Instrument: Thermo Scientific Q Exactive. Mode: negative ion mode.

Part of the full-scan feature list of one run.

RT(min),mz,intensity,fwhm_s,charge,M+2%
1.05,118.918,1.1e6,2,-,-
1.07,160.936,1.4e6,6,-,-
1.07,159.939,4.4e5,7,-,-
1.12,116.929,1.7e6,19,-,-
1.12,91.022,6.0e5,3,-,-
1.14,417.322,1.0e7,6,1,-
1.14,473.282,5.7e6,4,1,5
1.14,695.312,2.1e6,6,1,9
1.14,489.278,1.2e6,4,1,5
1.14,698.287,8.7e5,5,1,-
1.14,388.156,5.9e5,7,-,-
1.14,521.083,4.3e5,5,1,-
1.14,695.564,4.1e5,5,1,-
1.15,165.041,1.6e7,6,1,7
1.15,149.010,3.1e6,6,1,6
1.15,365.247,2.5e6,6,1,32
1.15,166.040,1.6e6,6,-,-
1.15,429.195,7.3e5,5,1,-
1.15,389.042,7.1e5,5,1,-
1.15,437.240,6.8e5,6,1,-
1.15,433.066,6.1e5,6,1,17
1.16,313.079,1.2e7,6,1,14
1.16,314.078,2.1e6,6,1,9
1.16,91.022,2.0e6,3,-,-
1.16,93.001,7.4e5,6,-,-
1.16,225.062,6.5e5,7,-,-
1.17,389.291,1.3e8,6,1,3
1.17,667.532,5.6e6,5,1,9
1.17,240.059,3.4e6,7,1,6
1.17,325.184,2.8e6,5,1,6
1.17,447.064,2.0e6,6,1,19
1.17,433.317,1.8e6,5,1,-
1.17,374.245,1.5e6,6,1,-
1.17,666.536,1.3e6,6,-,-
1.17,339.200,1.2e6,5,1,-
1.17,431.301,1.1e6,5,1,-
1.17,371.066,1.0e6,5,1,16
1.17,389.538,9.7e5,6,1,-
1.17,361.260,9.6e5,5,1,-
1.17,375.276,9.4e5,6,1,-
1.17,359.048,9.0e5,6,1,12
1.17,225.008,8.0e5,10,-,-
1.17,392.266,6.8e5,6,1,-
1.17,491.359,5.0e5,6,1,-
1.18,311.169,3.4e6,5,1,4
1.18,373.045,3.1e6,6,1,17
1.18,463.328,2.5e6,5,1,-
1.18,265.148,2.0e6,4,1,-
1.18,389.046,8.5e5,5,1,-
1.18,305.216,7.8e5,4,1,-
1.18,389.534,5.7e5,5,1,-
1.18,461.348,4.0e5,7,1,-
1.19,297.047,2.8e6,6,1,13
1.19,224.028,1.8e6,7,-,-
1.19,297.153,1.3e6,5,1,-
1.19,403.270,1.0e6,5,1,-
1.19,298.047,5.3e5,6,-,-
1.20,239.060,2.1e7,7,1,9
1.20,291.200,2.6e6,3,1,4
1.20,473.218,2.1e6,6,1,-
1.20,434.266,1.2e6,6,1,-
1.20,840.576,6.4e5,4,1,16
1.20,311.296,4.4e5,4,1,-
1.20,361.187,4.2e5,7,-,-
1.21,223.028,1.2e7,7,1,10
1.21,327.233,1.1e7,3,1,2
1.21,277.184,5.9e6,3,1,4
1.21,613.541,3.0e6,3,1,-
1.21,331.264,2.6e6,3,1,-
1.21,474.063,1.9e6,5,1,26
1.21,365.267,8.8e5,3,-,-
1.21,315.137,8.7e5,3,1,-
1.21,493.071,8.1e5,3,1,31
1.22,283.264,5.0e7,3,1,2
1.22,303.233,2.6e7,3,1,2
1.22,411.068,1.9e7,4,1,31
1.22,281.249,1.1e7,3,1,-
1.22,329.249,4.6e6,3,1,-
1.22,299.026,2.0e6,7,1,17
1.22,305.249,1.5e6,3,1,-
1.22,307.264,1.4e6,3,1,-
1.22,337.236,7.5e5,2,-,-
1.22,148.028,6.9e5,4,-,-
1.22,269.249,5.2e5,3,-,-
1.22,220.073,4.8e5,5,-,-
1.22,633.510,4.6e5,2,-,-
1.22,609.510,4.3e5,2,-,-
1.22,611.526,3.9e5,2,-,-
1.23,255.233,4.1e7,2,1,1
1.23,279.233,1.4e7,2,1,-
1.23,301.217,4.9e6,3,1,-
1.23,585.510,2.5e6,3,1,-
1.23,253.217,5.8e5,3,-,-
1.23,360.200,5.6e5,3,-,-
1.23,273.186,4.3e5,2,-,-
1.24,322.185,4.1e6,3,1,-
1.24,297.244,1.8e6,3,1,-
1.24,235.170,1.6e6,3,1,-
1.24,293.176,1.3e6,6,1,-
1.24,554.346,1.1e6,3,-,-
1.24,269.212,8.9e5,3,1,-
1.24,299.259,8.8e5,3,1,-
1.24,582.378,8.5e5,3,1,-
1.24,271.228,7.6e5,3,-,-
1.24,320.169,7.5e5,3,-,-
1.24,602.346,5.9e5,3,-,-
1.24,451.214,5.1e5,7,-,-
1.24,233.155,4.8e5,13,-,-
1.24,179.038,4.0e5,7,-,-
1.25,282.153,2.5e6,3,1,-
1.25,244.138,7.1e5,6,-,-
1.25,242.176,6.8e5,7,1,-
1.25,291.145,4.8e5,8,-,-
1.25,202.091,4.8e5,9,-,-
1.25,273.134,4.7e5,8,-,-
1.25,138.988,4.6e5,9,-,-
1.25,217.108,4.5e5,3,-,-
1.26,172.991,2.8e6,9,1,19
1.26,242.122,1.3e6,7,-,-
1.26,259.119,1.3e6,8,1,-
1.26,140.963,7.5e5,6,-,-
1.26,277.129,7.0e5,8,-,-
1.26,141.070,5.6e5,3,-,-
1.26,233.103,4.7e5,9,-,-
1.27,177.077,6.7e5,8,-,-
1.27,243.124,4.6e5,8,-,-
1.27,93.035,4.5e5,11,-,-
1.27,231.087,4.5e5,9,-,-
1.27,173.045,4.0e5,9,-,-
1.27,245.103,3.7e5,9,-,-
1.27,217.003,8.1e6,13,-,-
1.27,125.900,1.2e6,12,-,-
1.27,103.040,9.5e5,13,-,-
1.27,125.899,9.2e5,12,-,-
1.27,141.071,9.0e5,11,-,-
1.27,155.874,7.8e5,8,-,-
1.27,234.976,7.6e5,11,-,-
1.27,175.061,5.1e5,8,-,-
1.27,201.077,4.5e5,9,-,-
1.27,203.092,3.8e5,8,-,-
1.28,123.902,3.2e6,11,-,-
1.28,145.051,1.4e6,9,1,-
1.28,215.092,7.5e5,9,1,-
1.28,299.006,7.2e5,10,1,-
1.28,146.908,6.0e5,6,-,-
1.29,158.939,9.4e5,8,-,-
1.29,140.964,8.8e5,10,-,-
1.29,143.021,6.3e5,14,-,-
1.29,127.897,5.2e5,10,-,-
1.29,165.019,5.1e5,10,-,-
1.29,147.947,3.9e5,7,-,-
1.30,75.009,3.6e6,21,1,-
1.30,223.020,1.9e6,11,-,-
1.30,105.990,1.5e6,25,-,-
1.30,159.066,1.0e6,9,-,-
1.30,110.976,9.9e5,7,-,-
1.30,187.098,6.1e5,9,1,-
1.30,218.006,5.0e5,11,-,-
1.30,92.975,4.9e5,15,-,-
1.30,117.056,4.8e5,16,-,-
1.30,127.040,4.1e5,11,-,-
1.31,142.020,3.1e6,16,-,-
1.31,201.025,2.3e6,15,1,13
1.31,87.009,1.3e6,13,-,-
1.31,78.919,5.1e5,7,-,-
1.31,248.998,3.8e5,7,-,-
1.32,248.023,2.4e6,9,1,4
1.32,217.976,1.6e6,12,1,5
1.32,146.966,9.7e5,8,-,-
1.32,99.926,6.7e5,9,-,-
1.32,143.916,5.6e5,7,-,-
1.32,128.035,4.9e5,14,-,-
1.32,305.023,4.9e5,9,-,-
1.32,137.025,4.5e5,13,-,-
1.32,129.020,4.2e5,10,-,-
1.32,454.188,4.0e5,9,-,-
1.33,138.020,1.3e6,25,1,-
1.33,119.035,1.3e6,17,-,-
1.33,80.917,6.5e5,7,-,-
1.33,314.975,4.1e5,10,-,-
1.34,98.949,7.9e5,9,-,-
1.37,365.246,1.3e6,5,1,25
1.38,163.840,5.1e5,12,-,-
1.38,165.837,5.0e5,9,-,-
1.39,83.025,6.7e6,17,-,-
1.39,132.868,3.2e6,12,-,-
1.39,136.863,9.4e5,10,-,-
1.39,189.861,5.4e5,5,-,-
1.40,197.808,4.0e7,7,-,-
1.40,195.811,3.2e7,7,-,-
1.40,199.805,1.9e7,7,1,21
1.40,155.866,3.1e6,7,-,-
1.40,193.816,1.9e6,7,-,-
1.40,134.865,1.5e6,18,-,-
1.40,198.808,9.4e5,6,-,-
1.40,169.834,8.6e5,17,-,-
1.40,134.866,8.6e5,17,-,-
1.40,98.967,7.5e5,11,-,-
1.40,157.863,4.9e5,7,-,-
1.40,156.866,3.8e5,7,-,-
1.41,153.869,4.9e6,7,-,-
1.41,172.842,2.0e6,5,-,-
1.41,174.839,1.9e6,5,-,-
1.41,96.970,1.9e6,11,-,-
1.41,167.837,1.2e6,15,-,-
1.41,196.811,7.2e5,6,-,-
1.41,176.837,6.4e5,5,-,-
1.41,154.869,5.9e5,7,-,-
1.42,209.949,2.3e6,3,1,12
1.43,182.930,3.7e6,4,1,44
1.44,134.895,1.4e7,7,-,-
1.44,160.842,7.3e6,23,1,96
1.44,136.892,4.5e6,7,-,-
1.44,155.911,2.6e6,5,1,82
1.44,116.973,1.5e6,25,-,-
1.44,166.836,6.6e5,9,-,-
1.44,164.838,6.6e5,10,-,-
1.44,158.847,4.8e5,22,-,-
1.44,192.959,4.2e5,18,-,-
1.44,159.905,4.0e5,5,-,-
1.45,164.836,2.1e6,22,-,-
1.45,135.895,1.7e6,7,1,34
1.45,166.835,9.0e5,10,-,-
1.45,132.900,7.0e5,7,-,-
1.46,164.839,2.2e6,11,-,-
1.46,225.026,4.1e5,9,-,-
1.47,128.999,4.3e5,13,-,-
1.51,118.970,5.2e5,24,-,-
1.54,165.041,3.8e5,10,-,-
1.57,130.889,4.2e5,20,-,-
1.57,128.892,3.8e5,21,-,-
1.85,255.822,8.8e5,8,-,-
1.85,257.819,8.6e5,8,-,-
1.88,86.000,2.6e6,36,-,-
1.89,283.264,2.0e6,4,1,-
1.89,160.936,3.8e5,14,-,-
1.90,255.233,3.1e6,4,1,-
1.90,311.169,5.0e5,9,1,13
1.90,174.964,5.0e5,38,-,-
1.90,140.994,4.5e5,3,1,31
1.91,406.168,1.3e7,2,1,3
1.91,293.176,3.0e6,2,1,-
1.91,329.153,1.2e6,2,-,-
1.91,332.059,8.9e5,2,-,-
1.91,241.012,8.9e5,2,-,-
1.91,202.091,5.2e5,3,1,-
1.91,347.153,3.9e5,2,-,-
1.92,83.025,5.4e6,4,1,-
1.92,514.284,1.2e6,2,1,-
1.92,554.346,9.5e5,2,1,-
1.92,530.302,6.8e5,2,1,28
1.92,582.378,5.5e5,2,1,-
1.92,242.176,4.5e5,2,-,-
1.92,558.333,4.0e5,2,1,29
1.93,248.998,1.7e6,4,1,4
1.93,96.970,8.8e5,10,-,-
1.94,162.842,5.9e5,10,-,-
1.94,164.839,5.4e5,10,-,-
1.94,80.917,5.2e5,6,-,-
1.94,78.919,4.2e5,6,-,-
1.94,167.837,3.8e5,6,-,-
1.96,197.808,2.5e6,12,-,-
1.96,195.811,2.1e6,11,-,-
1.96,199.805,1.2e6,12,1,22
1.99,217.003,6.4e5,19,1,-
2.00,155.911,4.1e5,9,1,75
2.04,123.902,4.8e5,17,-,-
2.12,178.051,4.0e5,16,1,-
2.41,140.976,1.7e6,14,-,-
2.41,142.973,1.7e6,14,-,-
2.41,70.946,1.5e6,15,-,-
2.41,72.943,1.3e6,15,-,-
2.41,195.976,1.3e6,14,-,-
2.41,193.979,9.9e5,14,-,-
2.41,87.973,6.5e5,14,-,-
2.41,197.973,6.3e5,14,-,-
2.41,89.970,5.0e5,14,-,-
2.42,144.970,5.4e5,14,-,-
2.49,92.928,2.0e6,71,-,-
2.49,94.925,1.4e6,71,-,-
2.53,100.023,3.9e5,7,1,-
2.54,124.992,1.1e6,6,1,5
2.54,174.964,5.5e5,6,1,40
2.54,198.954,5.3e5,38,-,-
2.56,116.973,1.5e6,16,1,36
2.56,132.013,7.8e5,10,1,-
2.56,302.066,4.5e5,5,1,32
2.57,155.911,1.0e6,4,1,76
2.57,164.839,4.8e5,5,-,-
2.57,128.999,4.1e5,5,-,-
2.58,168.067,5.4e5,17,1,-
2.59,218.103,1.1e7,5,1,1
2.59,142.999,3.3e6,7,1,1
2.59,160.842,3.3e6,10,1,100
2.59,226.996,2.9e6,5,1,33
2.59,182.930,1.9e6,4,1,46
2.59,136.892,1.8e6,5,-,-
2.59,254.080,1.5e6,4,1,30
2.59,209.949,1.3e6,4,1,12
2.59,96.970,1.2e6,10,-,-
2.59,189.040,9.2e5,5,1,-
2.59,135.895,6.6e5,4,-,-
2.59,244.100,6.0e5,4,1,-
2.59,173.009,5.5e5,7,1,-
2.59,98.967,4.6e5,10,-,-
2.60,134.895,5.7e6,5,-,-
2.60,83.025,4.6e6,178,-,-
2.60,208.986,2.2e6,7,1,32
2.60,153.869,1.0e6,8,-,-
2.60,164.836,1.0e6,10,-,-
2.60,226.012,7.9e5,12,1,30
2.60,167.837,4.3e5,5,-,-
2.60,169.834,3.8e5,8,-,-
2.61,155.866,6.8e5,8,-,-
2.62,197.808,8.2e6,8,1,49
2.62,195.811,6.8e6,8,-,-
2.62,201.802,8.4e5,8,-,-
2.62,193.816,3.9e5,8,-,-
2.69,146.966,9.7e5,24,-,-
2.70,157.037,4.1e5,11,-,-
2.73,111.020,4.3e5,13,1,-
2.73,155.010,3.9e5,8,-,-
2.75,103.040,1.0e6,15,-,-
2.75,126.905,3.9e5,8,-,-
2.78,89.024,5.5e6,14,1,1
2.79,142.020,1.0e6,28,-,-
2.82,156.991,6.0e5,28,-,-
2.84,105.017,7.1e5,18,-,-
2.85,217.003,1.1e6,26,1,-
2.85,201.026,4.5e5,27,-,-
2.89,281.099,6.6e5,12,-,-
2.90,134.866,2.7e6,14,-,-
2.90,132.868,2.7e6,27,-,-
2.90,136.863,6.9e5,27,-,-
2.91,126.905,4.7e5,11,-,-
2.92,254.982,4.1e6,6,1,4
2.92,112.986,1.3e6,179,-,-
2.95,164.072,9.5e6,12,1,-
2.95,203.083,1.8e6,7,1,-
2.96,119.035,8.2e5,20,1,-
2.98,125.900,8.9e5,36,-,-
2.98,271.004,5.1e5,13,-,-
2.98,127.897,3.8e5,32,-,-
2.99,160.061,1.1e6,8,1,-
2.99,123.963,4.3e5,9,-,-
3.00,130.051,8.0e5,12,-,-
3.00,79.957,6.9e5,5,-,-
3.01,125.899,5.9e5,39,-,-
3.01,134.866,4.2e5,8,-,-
3.02,116.035,4.2e5,11,-,-
3.03,128.035,3.5e6,7,1,-
3.03,187.097,5.5e5,10,1,-
3.03,146.046,5.2e5,8,-,-
3.03,216.099,4.7e5,4,1,-
3.03,231.099,3.8e5,6,1,-
3.04,124.007,4.1e7,9,1,5
3.04,237.091,1.5e7,6,1,4
3.04,121.030,3.8e6,184,-,-
3.04,165.019,3.0e6,7,1,4
3.04,187.072,1.0e6,7,1,23
3.04,79.957,9.4e5,6,-,-
3.04,125.011,9.2e5,9,-,-
3.04,159.030,7.9e5,6,1,-
3.04,305.045,7.8e5,5,1,-
3.04,135.030,4.9e5,8,-,-
3.04,362.106,4.7e5,5,1,8
3.04,249.022,4.6e5,7,-,-
3.04,207.051,4.3e5,6,-,-
3.04,143.071,4.1e5,70,-,-
3.04,337.044,4.0e5,6,1,-
3.05,145.014,1.0e7,7,1,1
3.05,224.023,6.6e6,8,1,4
3.05,101.024,2.5e6,8,1,-
3.05,152.986,1.8e6,8,1,5
3.05,129.019,1.7e6,7,1,-
3.05,205.072,9.4e5,6,1,-
3.05,159.066,7.5e5,11,1,-
3.05,173.082,4.3e5,8,1,-
3.05,187.061,3.9e5,9,1,-
3.06,253.086,6.6e5,8,1,-
3.06,87.009,5.9e5,181,-,-
3.06,85.029,4.7e5,15,-,-
3.06,122.976,4.3e5,11,-,-
3.06,175.061,4.1e5,11,1,-
3.07,115.004,4.8e6,8,1,1
3.07,119.976,1.8e6,12,1,5
3.07,245.043,1.3e6,10,-,-
3.07,71.014,6.2e5,8,-,-
3.07,124.052,4.3e5,7,-,-
3.10,348.087,6.4e5,8,1,-
3.11,161.046,1.4e6,9,1,-
3.11,134.895,7.7e5,9,-,-
3.11,145.051,6.2e5,24,-,-
3.14,94.981,1.2e6,47,-,-
3.14,130.135,4.8e5,5,-,-
3.15,130.040,5.4e5,6,-,-
3.19,131.035,1.0e6,15,1,-
3.20,311.169,5.4e5,52,-,-
3.21,130.087,4.3e7,38,1,-
3.22,212.090,5.2e5,33,-,-
